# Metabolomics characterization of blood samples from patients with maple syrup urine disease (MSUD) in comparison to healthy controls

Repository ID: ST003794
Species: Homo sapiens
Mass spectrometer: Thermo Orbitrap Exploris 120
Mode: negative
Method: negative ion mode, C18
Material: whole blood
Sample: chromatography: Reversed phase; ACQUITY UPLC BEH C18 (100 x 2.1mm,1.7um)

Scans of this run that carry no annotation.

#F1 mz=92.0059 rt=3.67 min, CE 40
pk 55.4295 100

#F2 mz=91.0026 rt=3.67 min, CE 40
pk 80.1480 81
pk 63.3556 100
pk 58.2368 83
pk 50.7389 78

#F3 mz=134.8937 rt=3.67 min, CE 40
pk 134.8941 100
pk 99.9254 4
pk 92.0244 31

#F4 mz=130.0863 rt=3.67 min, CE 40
pk 130.0865 100
pk 102.9875 38

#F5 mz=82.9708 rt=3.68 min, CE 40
pk 78.0177 77
pk 73.8834 77
pk 72.0452 100
pk 59.8880 86

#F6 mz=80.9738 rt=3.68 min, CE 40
pk 52.6778 100

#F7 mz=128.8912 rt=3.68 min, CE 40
pk 128.8914 100
pk 102.9881 12
pk 88.0397 4
pk 83.0974 3

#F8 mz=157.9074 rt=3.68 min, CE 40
pk 157.9072 13
pk 131.9838 7
pk 130.9826 100
pk 127.8692 4
pk 125.8721 8
pk 122.8930 3
pk 114.9876 19
pk 102.9877 31
pk 100.9324 2
pk 86.9927 19
pk 70.9978 10
pk 61.9872 16

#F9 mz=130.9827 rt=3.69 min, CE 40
pk 115.9193 47
pk 102.9875 100
pk 99.0259 21

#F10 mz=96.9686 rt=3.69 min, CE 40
pk 79.9560 11
pk 78.9579 100

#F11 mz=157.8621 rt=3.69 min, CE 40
pk 157.8624 12
pk 131.9836 6
pk 130.9827 100
pk 127.8690 2
pk 125.8723 6
pk 114.9876 19
pk 102.9876 31
pk 86.9928 18
pk 70.9978 10
pk 61.9872 16

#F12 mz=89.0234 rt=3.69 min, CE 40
pk 89.0233 100
pk 87.0076 2
pk 71.0127 2

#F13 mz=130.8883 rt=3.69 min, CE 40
pk 130.8883 100
pk 102.9873 11

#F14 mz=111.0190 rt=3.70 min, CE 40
pk 111.0189 100
pk 56.3068 18

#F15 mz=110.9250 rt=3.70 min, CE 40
pk 110.9247 100
pk 80.0768 19
pk 66.5290 18

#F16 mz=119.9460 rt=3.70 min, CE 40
pk 92.9590 47
pk 76.9635 9
pk 73.7203 10
pk 61.9872 100

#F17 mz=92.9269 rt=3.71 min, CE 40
pk 92.9270 100

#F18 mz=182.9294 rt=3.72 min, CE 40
pk 182.9290 52
pk 146.9693 7
pk 138.8840 3
pk 94.9164 3
pk 61.9873 100

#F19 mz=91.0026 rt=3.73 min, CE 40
pk 80.3254 90
pk 79.7852 79
pk 78.5064 81
pk 75.4893 78
pk 73.3646 100
pk 66.9175 81
pk 65.8746 89
pk 64.4106 82
pk 61.1192 87
pk 59.6969 97
pk 59.4993 86
pk 59.4164 79
pk 56.2641 85
pk 55.0689 93
pk 54.6803 88
pk 53.7771 95
pk 52.3526 82
pk 50.6260 90

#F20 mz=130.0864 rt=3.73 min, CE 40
pk 130.0866 100
pk 102.9880 37

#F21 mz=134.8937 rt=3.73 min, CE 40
pk 134.8941 100
pk 99.9249 5
pk 92.0243 28
pk 72.9934 3

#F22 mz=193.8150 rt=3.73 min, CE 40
pk 193.8150 4
pk 160.8413 100
pk 158.8460 9

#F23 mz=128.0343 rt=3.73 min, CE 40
pk 128.0349 100
pk 127.8706 61

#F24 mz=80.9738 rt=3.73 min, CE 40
pk 80.9157 100

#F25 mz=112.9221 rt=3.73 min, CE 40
pk 112.9219 100
pk 110.2273 18
pk 102.9870 24
pk 88.0247 16

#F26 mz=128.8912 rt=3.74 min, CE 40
pk 128.8913 100
pk 102.9873 8
pk 77.9281 3

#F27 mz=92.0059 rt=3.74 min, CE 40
pk 72.2289 100
pk 69.4003 98

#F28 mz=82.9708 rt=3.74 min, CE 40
pk 70.0605 88
pk 59.4540 100

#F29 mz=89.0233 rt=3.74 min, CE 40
pk 89.0233 100
pk 87.0078 3
pk 71.0127 3

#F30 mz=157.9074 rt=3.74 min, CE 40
pk 157.9072 15
pk 131.9837 7
pk 130.9827 100
pk 127.8693 2
pk 125.8721 6
pk 114.9876 17
pk 102.9877 32
pk 100.9327 2
pk 86.9927 18
pk 70.9978 10
pk 61.9873 18

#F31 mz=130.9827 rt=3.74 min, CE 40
pk 115.9198 87
pk 103.9883 33
pk 102.9875 100

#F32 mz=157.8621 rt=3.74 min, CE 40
pk 157.8628 12
pk 131.9841 7
pk 130.9827 100
pk 127.8692 3
pk 125.8723 6
pk 122.8933 2
pk 114.9876 19
pk 102.9876 32
pk 86.9927 20
pk 70.9978 11
pk 61.9873 21

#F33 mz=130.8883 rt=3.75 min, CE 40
pk 130.8883 100
pk 115.9192 4
pk 102.9881 12
pk 88.0394 3
pk 74.9611 2

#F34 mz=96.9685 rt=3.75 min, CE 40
pk 79.9562 10
pk 78.9580 100
pk 51.0423 3

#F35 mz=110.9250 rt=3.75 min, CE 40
pk 110.9249 100
pk 80.0809 17

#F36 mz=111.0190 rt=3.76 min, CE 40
pk 111.0192 100
pk 67.9705 18
pk 59.6975 15
pk 55.1929 16
pk 52.5108 15
pk 50.5472 15

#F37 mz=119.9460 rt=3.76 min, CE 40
pk 101.8136 9
pk 92.9584 51
pk 63.0980 9
pk 61.9872 100

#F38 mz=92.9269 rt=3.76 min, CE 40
pk 92.9269 100
pk 72.0416 9

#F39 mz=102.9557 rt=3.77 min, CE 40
pk 69.1863 95
pk 57.0337 100

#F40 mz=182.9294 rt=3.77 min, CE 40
pk 182.9295 47
pk 146.9697 8
pk 94.9159 3
pk 88.8923 2
pk 61.9872 100

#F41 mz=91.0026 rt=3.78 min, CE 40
pk 80.0837 100
pk 79.4226 84

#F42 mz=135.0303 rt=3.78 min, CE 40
pk 135.0297 100
pk 99.9244 14
pk 92.0242 84
pk 63.9378 6

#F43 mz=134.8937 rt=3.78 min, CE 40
pk 134.8939 100
pk 99.9245 6
pk 93.0307 2
pk 92.0241 28

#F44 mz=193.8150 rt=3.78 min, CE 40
pk 193.8151 4
pk 160.8413 100
pk 158.8458 11

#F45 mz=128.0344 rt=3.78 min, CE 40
pk 128.0337 100
pk 61.9872 21
pk 51.0709 17

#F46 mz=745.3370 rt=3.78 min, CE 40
pk 745.3347 100
pk 682.5995 12
pk 630.3174 24
pk 458.7427 10
pk 431.5211 9
pk 186.0884 13
pk 172.1091 14
pk 115.0032 14
pk 73.0397 13

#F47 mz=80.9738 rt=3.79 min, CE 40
pk 80.9157 100

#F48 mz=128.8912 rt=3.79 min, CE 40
pk 128.8913 100
pk 125.0330 3
pk 102.9876 6
pk 88.0390 3

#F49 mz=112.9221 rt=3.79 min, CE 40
pk 112.9222 100
pk 102.9875 30
pk 97.9298 23
pk 80.0752 20

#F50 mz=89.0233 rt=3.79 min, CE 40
pk 89.0233 100
pk 87.0077 2
pk 71.0126 3
pk 70.0488 1

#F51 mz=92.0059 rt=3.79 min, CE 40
pk 88.4035 81
pk 80.0633 78
pk 59.3265 100
pk 53.9134 75

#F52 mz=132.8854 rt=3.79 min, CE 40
pk 132.8850 100
pk 115.9195 7
pk 103.0283 6
pk 92.0243 41
pk 86.9352 6

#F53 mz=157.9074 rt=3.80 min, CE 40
pk 157.9070 17
pk 131.9838 7
pk 130.9826 100
pk 127.8692 2
pk 125.8724 7
pk 122.8927 2
pk 114.9876 19
pk 102.9876 30
pk 86.9927 19
pk 70.9978 11
pk 61.9872 19

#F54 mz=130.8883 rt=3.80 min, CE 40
pk 130.8881 100
pk 102.9874 10
pk 50.0402 2

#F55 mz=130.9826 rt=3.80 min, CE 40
pk 123.0968 30
pk 102.9876 100

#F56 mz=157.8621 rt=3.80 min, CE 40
pk 157.8625 10
pk 131.9836 7
pk 130.9827 100
pk 127.8691 3
pk 125.8718 5
pk 122.8929 2
pk 114.9878 20
pk 102.9876 31
pk 86.9926 19
pk 70.9978 11
pk 61.9873 18

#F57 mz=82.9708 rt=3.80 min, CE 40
pk 62.8634 95
pk 59.3962 100

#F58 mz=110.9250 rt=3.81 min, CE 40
pk 110.9246 100
pk 97.9290 14
pk 81.9145 13

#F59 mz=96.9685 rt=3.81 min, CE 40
pk 79.9565 13
pk 78.9579 100

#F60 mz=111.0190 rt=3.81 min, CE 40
pk 111.0191 100
pk 108.8267 13
pk 80.1539 13
pk 58.3575 14

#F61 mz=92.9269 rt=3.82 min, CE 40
pk 92.9268 100
pk 80.1558 7
pk 67.2563 7
pk 67.0745 7

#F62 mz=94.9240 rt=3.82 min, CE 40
pk 94.9240 31
pk 79.9562 8
pk 78.9580 100

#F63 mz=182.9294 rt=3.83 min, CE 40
pk 182.9297 54
pk 146.9699 8
pk 61.9873 100
